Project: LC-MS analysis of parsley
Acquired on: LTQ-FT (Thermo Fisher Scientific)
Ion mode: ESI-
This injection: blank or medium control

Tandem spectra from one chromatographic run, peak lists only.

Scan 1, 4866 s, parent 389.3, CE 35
main peaks [above 15% of base peak]: 373.5; 372.4; 371.3. other peaks [below 15%]: 343.1; 289.2.

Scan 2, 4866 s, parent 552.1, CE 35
main peaks [above 15% of base peak]: 543.3; 534.7; 516.3; 514.4; 506.2; 456.4; 455.2; 221.9; 203.6. other peaks [below 15%]: 515.5.

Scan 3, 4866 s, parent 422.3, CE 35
main peaks [above 15% of base peak]: 405.8; 404.2; 378.9; 378.0; 376.1; 375.3; 358.3; 348.1; 340.4; 326.4.

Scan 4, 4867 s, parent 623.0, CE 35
main peaks [above 15% of base peak]: 605.1; 579.1; 493.0. other peaks [below 15%]: 604.2; 578.0; 577.2; 576.2; 558.7; 554.9; 488.3.

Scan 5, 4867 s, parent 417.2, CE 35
main peaks [above 15% of base peak]: 399.2; 374.2; 372.4; 371.2. other peaks [below 15%]: 410.9; 407.6; 400.2; 381.4; 325.5; 283.3.

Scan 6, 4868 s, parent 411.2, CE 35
main peaks [above 15% of base peak]: 395.2; 393.5; 392.7; 367.1; 357.4; 339.2. other peaks [below 15%]: 390.8; 353.0; 349.4; 321.5.

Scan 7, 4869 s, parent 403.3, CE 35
main peaks [above 15% of base peak]: 386.8; 358.2; 340.3. other peaks [below 15%]: 368.4; 366.2; 360.2; 359.0; 334.4; 268.0.

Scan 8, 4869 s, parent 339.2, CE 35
main peaks [above 15% of base peak]: 323.3; 321.4. other peaks [below 15%]: 295.3; 275.8; 275.2; 268.2; 183.1.

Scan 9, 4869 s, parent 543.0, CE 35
main peaks [above 15% of base peak]: 525.0; 507.1; 505.8; 497.2; 496.3; 461.0; 389.5; 304.5. other peaks [below 15%]: 504.3; 450.5.

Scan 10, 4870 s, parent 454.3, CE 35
main peaks [above 15% of base peak]: 408.4. other peaks [below 15%]: 439.2; 435.9; 201.0.

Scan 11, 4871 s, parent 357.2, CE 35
main peaks [above 15% of base peak]: 339.3. other peaks [below 15%]: 341.3; 323.3; 311.4; 297.3; 285.4; 271.3; 257.2; 215.2; 185.2.

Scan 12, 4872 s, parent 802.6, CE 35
main peaks [above 15% of base peak]: 742.6. other peaks [below 15%]: 784.7; 756.7.

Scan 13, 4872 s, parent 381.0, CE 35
main peaks [above 15% of base peak]: 363.2; 362.3; 345.3; 335.2; 319.4. other peaks [below 15%]: 353.5; 341.1; 264.7; 245.3; 169.0.

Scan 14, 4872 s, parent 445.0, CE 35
main peaks [above 15% of base peak]: 381.1.

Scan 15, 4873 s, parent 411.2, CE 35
main peaks [above 15% of base peak]: 396.3; 393.2; 392.4; 391.3; 367.2; 365.7; 357.4; 343.0; 339.4; 281.3.

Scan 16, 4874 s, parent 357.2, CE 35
main peaks [above 15% of base peak]: 339.3; 323.4. other peaks [below 15%]: 341.4; 338.3; 285.3; 271.3.

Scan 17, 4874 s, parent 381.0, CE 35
main peaks [above 15% of base peak]: 363.2; 362.3; 361.0; 349.5; 337.3; 313.1; 301.4; 231.1; 169.1; 118.9.

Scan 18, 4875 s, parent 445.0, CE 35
main peaks [above 15% of base peak]: 381.1. other peaks [below 15%]: 427.3.

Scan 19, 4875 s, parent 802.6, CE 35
main peaks [above 15% of base peak]: 742.6. other peaks [below 15%]: 756.4.

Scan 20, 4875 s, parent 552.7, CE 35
main peaks [above 15% of base peak]: 456.3; 221.9; 203.8. other peaks [below 15%]: 517.1; 516.4; 514.3; 457.4; 455.6; 454.3; 316.8.

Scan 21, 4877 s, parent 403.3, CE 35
main peaks [above 15% of base peak]: 387.4; 359.3; 341.3. other peaks [below 15%]: 343.4.

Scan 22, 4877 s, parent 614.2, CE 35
main peaks [above 15% of base peak]: 613.8; 605.9; 596.8; 595.5; 592.0; 568.2; 567.0; 529.5; 515.4; 432.9.

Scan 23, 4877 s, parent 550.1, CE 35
main peaks [above 15% of base peak]: 514.3; 456.3; 221.8; 203.8. other peaks [below 15%]: 534.2; 516.2; 507.3; 462.5; 220.0; 179.9.

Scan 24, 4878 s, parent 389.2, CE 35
main peaks [above 15% of base peak]: 373.5; 372.4; 371.3. other peaks [below 15%]: 353.2; 343.2; 205.0.

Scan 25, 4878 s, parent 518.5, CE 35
main peaks [above 15% of base peak]: 501.5; 482.2. other peaks [below 15%]: 503.7; 500.6; 483.3; 478.3; 471.8; 446.3; 383.3; 301.3.

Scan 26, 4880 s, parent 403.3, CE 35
main peaks [above 15% of base peak]: 387.5; 357.2; 339.3. other peaks [below 15%]: 385.1; 367.1; 359.1; 356.5.

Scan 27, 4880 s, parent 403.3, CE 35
main peaks [above 15% of base peak]: 387.4; 359.2; 341.4. other peaks [below 15%]: 369.3; 345.0; 315.3.

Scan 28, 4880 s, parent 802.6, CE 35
main peaks [above 15% of base peak]: 743.7; 742.6. other peaks [below 15%]: 786.0; 785.4; 784.8; 759.0; 739.5; 667.1; 589.1; 537.5.

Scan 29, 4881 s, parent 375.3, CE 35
main peaks [above 15% of base peak]: 357.4; 343.3. other peaks [below 15%]: 359.1; 356.8; 355.0; 333.3; 331.0; 329.2; 317.2; 230.7.

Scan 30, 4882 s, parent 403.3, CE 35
main peaks [above 15% of base peak]: 385.2; 357.1; 339.4. other peaks [below 15%]: 387.2; 385.8; 192.9.

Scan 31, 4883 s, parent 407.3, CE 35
main peaks [above 15% of base peak]: 389.4; 343.4. other peaks [below 15%]: 361.2.

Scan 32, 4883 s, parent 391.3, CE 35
main peaks [above 15% of base peak]: 373.3; 345.3; 327.3. other peaks [below 15%]: 374.4.

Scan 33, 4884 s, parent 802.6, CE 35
main peaks [above 15% of base peak]: 743.6; 742.5. other peaks [below 15%]: 802.9; 786.4; 785.1; 747.3; 739.5; 679.3; 671.8; 279.5.

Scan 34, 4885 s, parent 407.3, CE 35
main peaks [above 15% of base peak]: 389.4; 343.4. other peaks [below 15%]: 361.1; 311.0.

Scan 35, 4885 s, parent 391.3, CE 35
main peaks [above 15% of base peak]: 373.4; 345.4; 344.8; 327.3.

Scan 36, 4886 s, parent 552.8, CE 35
main peaks [above 15% of base peak]: 534.3; 516.4; 514.3; 456.4; 221.9. other peaks [below 15%]: 552.7; 508.5; 507.4; 506.1; 203.9.

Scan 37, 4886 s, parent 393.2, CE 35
main peaks [above 15% of base peak]: 375.0; 373.2; 357.5; 347.4; 346.6; 341.9; 329.5; 325.1; 324.0; 311.0.

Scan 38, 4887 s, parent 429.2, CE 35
main peaks [above 15% of base peak]: 412.1; 411.1; 397.4; 393.3; 385.2; 383.3; 341.2; 339.4; 283.3; 263.3.

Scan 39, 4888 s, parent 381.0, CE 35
main peaks [above 15% of base peak]: 364.3; 363.3; 340.4; 337.5; 334.6; 333.3; 313.5; 287.3; 230.9; 169.0.

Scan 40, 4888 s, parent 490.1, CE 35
main peaks [above 15% of base peak]: 454.3. other peaks [below 15%]: 471.9; 452.4.

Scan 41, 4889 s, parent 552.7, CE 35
main peaks [above 15% of base peak]: 544.4; 534.5; 516.3; 514.2; 507.2; 457.3; 456.4; 455.7; 221.8; 203.9.

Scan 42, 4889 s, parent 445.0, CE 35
main peaks [above 15% of base peak]: 382.1; 381.2. other peaks [below 15%]: 427.5; 410.0; 402.3; 399.4.

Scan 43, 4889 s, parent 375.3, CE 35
main peaks [above 15% of base peak]: 359.3; 357.3; 331.0. other peaks [below 15%]: 343.2; 329.1; 311.1; 295.2; 293.3; 261.2; 253.3.

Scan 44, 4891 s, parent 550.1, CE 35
main peaks [above 15% of base peak]: 532.3; 514.3; 454.3; 219.8. other peaks [below 15%]: 535.5; 513.3; 512.4; 488.5; 202.0; 200.0.

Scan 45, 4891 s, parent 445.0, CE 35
main peaks [above 15% of base peak]: 382.0; 381.1. other peaks [below 15%]: 400.3.

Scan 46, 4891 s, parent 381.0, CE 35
main peaks [above 15% of base peak]: 364.1; 363.4; 353.1; 346.4; 339.2; 338.4; 337.5; 336.6; 314.1; 287.1.

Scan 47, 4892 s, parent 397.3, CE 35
main peaks [above 15% of base peak]: 393.5; 389.3; 380.3; 379.1; 353.3; 351.2; 343.4; 329.1; 194.9. other peaks [below 15%]: 359.6.

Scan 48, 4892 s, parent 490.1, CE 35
main peaks [above 15% of base peak]: 454.2. other peaks [below 15%]: 471.6; 444.2; 443.4.

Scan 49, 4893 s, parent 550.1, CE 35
main peaks [above 15% of base peak]: 532.4; 454.2; 219.9. other peaks [below 15%]: 531.6; 514.3; 504.0; 424.6; 236.0; 201.9; 183.3.

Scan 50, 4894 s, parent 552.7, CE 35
main peaks [above 15% of base peak]: 534.2; 514.1; 507.2; 506.3; 456.3; 455.3; 221.9; 219.9. other peaks [below 15%]: 517.0; 516.1.

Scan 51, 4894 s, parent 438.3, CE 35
main peaks [above 15% of base peak]: 421.2; 420.3; 418.4; 402.2; 394.8; 394.2; 393.1; 392.3; 376.1; 290.1.

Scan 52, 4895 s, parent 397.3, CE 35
main peaks [above 15% of base peak]: 379.2; 353.2; 343.4; 313.2. other peaks [below 15%]: 380.2; 337.2; 334.7; 333.1; 325.2; 304.8.

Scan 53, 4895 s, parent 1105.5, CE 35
main peaks [above 15% of base peak]: 1090.0; 1055.1; 1044.2; 1031.7.

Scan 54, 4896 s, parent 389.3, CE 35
main peaks [above 15% of base peak]: 371.3; 343.3. other peaks [below 15%]: 373.3; 372.4; 205.2; 171.2.

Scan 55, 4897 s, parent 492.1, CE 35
main peaks [above 15% of base peak]: 456.4; 455.3; 454.2. other peaks [below 15%]: 473.7; 447.3; 446.2; 445.1.

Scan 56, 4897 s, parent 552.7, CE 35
main peaks [above 15% of base peak]: 506.4; 457.3; 456.3; 221.9. other peaks [below 15%]: 513.7; 507.4; 392.3; 219.7; 203.9; 168.8.

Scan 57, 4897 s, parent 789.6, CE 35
main peaks [above 15% of base peak]: 779.2; 771.8; 771.1; 745.1; 743.0; 698.7; 593.2; 458.4; 457.8; 337.5.

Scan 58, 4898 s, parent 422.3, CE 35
main peaks [above 15% of base peak]: 404.0; 379.2; 378.0; 377.1; 376.1; 358.4; 354.0; 344.5; 340.5; 326.4.

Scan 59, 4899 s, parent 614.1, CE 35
main peaks [above 15% of base peak]: 609.7; 596.1; 595.5; 588.9; 568.5; 567.2; 537.3; 334.2; 239.2; 236.3.

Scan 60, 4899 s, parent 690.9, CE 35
main peaks [above 15% of base peak]: 690.8; 681.5; 672.4; 668.4; 667.5; 646.2; 644.9; 643.8; 572.5; 557.3.

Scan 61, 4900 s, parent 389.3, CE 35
main peaks [above 15% of base peak]: 371.3. other peaks [below 15%]: 373.3; 372.2; 343.3; 204.9.

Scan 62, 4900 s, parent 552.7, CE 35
main peaks [above 15% of base peak]: 534.7; 516.2; 515.1; 509.3; 508.2; 507.4; 457.5; 456.3; 221.8. other peaks [below 15%]: 514.2.

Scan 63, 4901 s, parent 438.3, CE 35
main peaks [above 15% of base peak]: 420.5; 414.3; 403.1; 402.3; 401.2; 400.1; 395.0; 380.1; 370.8; 281.8.

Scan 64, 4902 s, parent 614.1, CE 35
main peaks [above 15% of base peak]: 596.2; 595.5; 577.8; 576.5; 570.4; 568.1; 567.2; 546.0; 533.6; 523.9.

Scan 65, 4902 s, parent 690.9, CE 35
main peaks [above 15% of base peak]: 691.3; 673.1; 672.2; 647.0; 645.9; 645.2; 644.5; 627.5; 624.7; 412.3.

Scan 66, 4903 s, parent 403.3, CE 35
main peaks [above 15% of base peak]: 387.6; 386.4; 376.3; 360.2; 358.5; 357.9; 340.4. other peaks [below 15%]: 385.1; 377.6; 304.1.

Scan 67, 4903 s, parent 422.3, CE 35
main peaks [above 15% of base peak]: 415.1; 405.6; 404.2; 376.6; 375.8; 358.4; 340.4; 326.4; 270.6. other peaks [below 15%]: 311.2.

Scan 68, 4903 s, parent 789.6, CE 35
main peaks [above 15% of base peak]: 789.7; 775.5; 772.3; 771.6; 744.1; 743.3; 617.6; 458.8; 457.8. other peaks [below 15%]: 745.6.

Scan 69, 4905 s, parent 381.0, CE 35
main peaks [above 15% of base peak]: 381.1; 363.1; 361.8; 320.3; 319.3; 231.0; 181.0; 169.0; 118.9. other peaks [below 15%]: 346.2.

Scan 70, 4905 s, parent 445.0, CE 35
main peaks [above 15% of base peak]: 381.0.

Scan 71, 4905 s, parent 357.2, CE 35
main peaks [above 15% of base peak]: 339.3; 323.2. other peaks [below 15%]: 341.4; 311.1; 285.3; 271.2; 257.2; 243.2; 185.1.

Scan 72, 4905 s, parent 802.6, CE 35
main peaks [above 15% of base peak]: 756.5; 742.6. other peaks [below 15%]: 770.0; 722.2; 656.5.

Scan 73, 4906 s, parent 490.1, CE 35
main peaks [above 15% of base peak]: 456.2; 455.4; 454.3. other peaks [below 15%]: 473.4; 445.4.

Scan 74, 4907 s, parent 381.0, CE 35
main peaks [above 15% of base peak]: 381.3; 363.5; 337.3; 335.2; 231.1; 180.9; 168.9; 118.9. other peaks [below 15%]: 323.3; 185.0.

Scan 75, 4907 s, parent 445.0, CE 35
main peaks [above 15% of base peak]: 381.0.

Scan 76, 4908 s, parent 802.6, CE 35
main peaks [above 15% of base peak]: 742.4. other peaks [below 15%]: 759.5; 757.0; 756.2; 743.1; 710.4; 458.2.

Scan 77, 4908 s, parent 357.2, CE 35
main peaks [above 15% of base peak]: 339.3. other peaks [below 15%]: 341.3; 323.3; 313.4; 299.3; 257.1; 229.2.

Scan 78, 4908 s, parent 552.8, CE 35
main peaks [above 15% of base peak]: 516.4; 456.2; 221.9; 203.9. other peaks [below 15%]: 514.4; 508.4; 506.4; 490.8; 457.1; 455.2.

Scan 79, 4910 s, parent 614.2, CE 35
main peaks [above 15% of base peak]: 614.4; 595.5; 578.5; 568.4; 567.7; 545.4; 496.4; 255.2; 221.7; 216.3.

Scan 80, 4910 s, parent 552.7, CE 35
main peaks [above 15% of base peak]: 534.1; 516.2; 514.0; 507.3; 506.4; 457.2; 456.5; 221.9; 204.0. other peaks [below 15%]: 455.6.

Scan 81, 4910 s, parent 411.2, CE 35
main peaks [above 15% of base peak]: 395.3; 393.2; 392.5; 383.6; 368.2; 367.3; 365.2; 357.1; 339.4; 289.3.

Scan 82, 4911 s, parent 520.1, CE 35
main peaks [above 15% of base peak]: 502.5; 501.5; 484.2; 482.1; 474.3; 448.3; 446.4. other peaks [below 15%]: 477.3; 475.8; 339.5.

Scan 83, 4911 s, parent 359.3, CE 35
main peaks [above 15% of base peak]: 341.3. other peaks [below 15%]: 343.2; 340.3; 325.5.

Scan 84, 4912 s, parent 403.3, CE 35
main peaks [above 15% of base peak]: 387.2; 359.3; 341.4. other peaks [below 15%]: 389.2.

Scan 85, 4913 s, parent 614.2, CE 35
main peaks [above 15% of base peak]: 596.0; 570.5; 569.4; 568.1; 552.5; 545.9; 529.9; 486.6; 389.5. other peaks [below 15%]: 539.6.

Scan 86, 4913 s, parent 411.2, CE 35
main peaks [above 15% of base peak]: 395.2; 393.3; 392.6; 375.2; 367.2; 365.3; 357.2; 339.3; 321.4. other peaks [below 15%]: 343.0.

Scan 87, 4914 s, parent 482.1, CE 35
main peaks [above 15% of base peak]: 472.8; 464.4; 463.5; 447.0; 446.4; 444.3; 438.4; 436.4; 435.4; 389.2.

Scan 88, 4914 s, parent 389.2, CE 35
main peaks [above 15% of base peak]: 373.4; 372.4; 371.3. other peaks [below 15%]: 343.2.

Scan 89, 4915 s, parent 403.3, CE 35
main peaks [above 15% of base peak]: 385.1; 357.1; 339.3. other peaks [below 15%]: 387.4; 367.2; 329.5; 327.3; 315.4; 159.0.

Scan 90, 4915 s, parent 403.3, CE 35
main peaks [above 15% of base peak]: 359.3; 341.2. other peaks [below 15%]: 387.4; 386.7; 361.2.

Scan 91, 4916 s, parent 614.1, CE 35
main peaks [above 15% of base peak]: 614.2; 596.3; 595.6; 570.2; 567.0; 565.0; 559.5; 555.9; 447.6; 326.9.

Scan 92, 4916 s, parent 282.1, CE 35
main peaks [above 15% of base peak]: 264.2; 238.1.

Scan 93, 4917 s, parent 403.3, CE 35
main peaks [above 15% of base peak]: 386.3; 385.4; 358.2; 340.3. other peaks [below 15%]: 388.5; 369.1; 368.4; 367.1; 360.7; 359.2.

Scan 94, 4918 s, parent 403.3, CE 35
main peaks [above 15% of base peak]: 387.5; 385.2; 357.2; 339.4. other peaks [below 15%]: 376.1; 335.4; 243.4.

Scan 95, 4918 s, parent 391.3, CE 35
main peaks [above 15% of base peak]: 345.3; 327.4. other peaks [below 15%]: 373.6; 372.9.

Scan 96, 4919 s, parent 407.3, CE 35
main peaks [above 15% of base peak]: 389.4; 343.3. other peaks [below 15%]: 361.0; 311.0.

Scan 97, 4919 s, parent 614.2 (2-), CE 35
main peaks [above 15% of base peak]: 604.4; 600.1; 596.6; 595.8; 587.9; 569.2; 568.4; 567.6; 412.2; 207.5.

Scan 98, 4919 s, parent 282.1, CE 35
main peaks [above 15% of base peak]: 264.2; 238.1. other peaks [below 15%]: 236.1.

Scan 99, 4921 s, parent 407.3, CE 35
main peaks [above 15% of base peak]: 389.3. other peaks [below 15%]: 361.1; 343.4; 311.0.

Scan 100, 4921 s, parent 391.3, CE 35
main peaks [above 15% of base peak]: 373.3; 345.3. other peaks [below 15%]: 327.3.

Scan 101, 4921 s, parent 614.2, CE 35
main peaks [above 15% of base peak]: 605.3; 596.8; 595.9; 573.2; 570.4; 568.2; 528.5; 527.4; 526.4; 416.9.

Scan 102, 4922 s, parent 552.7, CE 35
main peaks [above 15% of base peak]: 535.2; 525.5; 516.3; 514.4; 508.2; 506.6; 457.4; 456.3; 221.8; 219.8.

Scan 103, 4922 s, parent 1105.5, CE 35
main peaks [above 15% of base peak]: 1105.4; 1087.0; 1086.2; 1063.6; 793.6; 788.7; 774.3. other peaks [below 15%]: 1088.2; 1031.5; 891.4.

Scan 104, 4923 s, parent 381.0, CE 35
main peaks [above 15% of base peak]: 365.2; 364.3; 363.4; 338.7; 337.2; 324.8; 309.4; 231.9; 169.0; 118.9.

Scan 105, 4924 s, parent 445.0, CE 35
main peaks [above 15% of base peak]: 382.1; 381.1. other peaks [below 15%]: 399.2.

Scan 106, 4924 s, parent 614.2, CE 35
main peaks [above 15% of base peak]: 608.1; 605.9; 596.5; 595.8; 568.0; 545.1; 441.8; 397.6; 386.9; 369.2.

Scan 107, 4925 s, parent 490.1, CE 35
main peaks [above 15% of base peak]: 454.3. other peaks [below 15%]: 472.8; 444.2.

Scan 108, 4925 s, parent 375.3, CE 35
main peaks [above 15% of base peak]: 357.2; 343.3. other peaks [below 15%]: 355.2; 341.3; 339.3; 331.6; 329.1; 315.2; 215.3; 185.0.

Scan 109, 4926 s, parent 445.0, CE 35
main peaks [above 15% of base peak]: 382.2; 381.1.

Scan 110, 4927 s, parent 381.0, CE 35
main peaks [above 15% of base peak]: 365.3; 364.2; 363.3; 346.2; 341.6; 338.1; 336.3; 322.2; 308.2; 232.1.

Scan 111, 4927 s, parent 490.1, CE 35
main peaks [above 15% of base peak]: 454.3. other peaks [below 15%]: 472.5; 471.7; 444.4; 443.6; 399.2.

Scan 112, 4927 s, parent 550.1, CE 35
main peaks [above 15% of base peak]: 532.2; 514.2; 454.3; 219.9. other peaks [below 15%]: 533.2; 512.3; 506.4; 505.6; 504.6; 202.0.

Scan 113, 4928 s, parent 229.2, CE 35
main peaks [above 15% of base peak]: 229.3; 213.0; 211.1; 209.1; 202.2; 183.1; 161.0; 158.2; 156.8. other peaks [below 15%]: 185.1.

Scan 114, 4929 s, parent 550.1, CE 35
main peaks [above 15% of base peak]: 514.2; 504.2; 454.3; 219.9; 201.9. other peaks [below 15%]: 533.5; 532.5; 505.7; 449.4; 257.0.

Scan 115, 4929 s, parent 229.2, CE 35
main peaks [above 15% of base peak]: 213.1; 212.1; 211.0; 209.0; 183.2; 182.2; 156.0; 98.9. other peaks [below 15%]: 203.0; 130.0.

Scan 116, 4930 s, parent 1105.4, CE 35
main peaks [above 15% of base peak]: 1096.8; 1087.0; 1077.5; 1066.0; 1059.8; 1027.8; 1000.7; 571.1.

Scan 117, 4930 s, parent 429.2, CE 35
main peaks [above 15% of base peak]: 413.3; 411.9; 410.9; 385.5; 383.4; 357.3; 349.4; 341.4; 339.0; 323.3.

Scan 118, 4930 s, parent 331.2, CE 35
main peaks [above 15% of base peak]: 313.3. other peaks [below 15%]: 285.1.
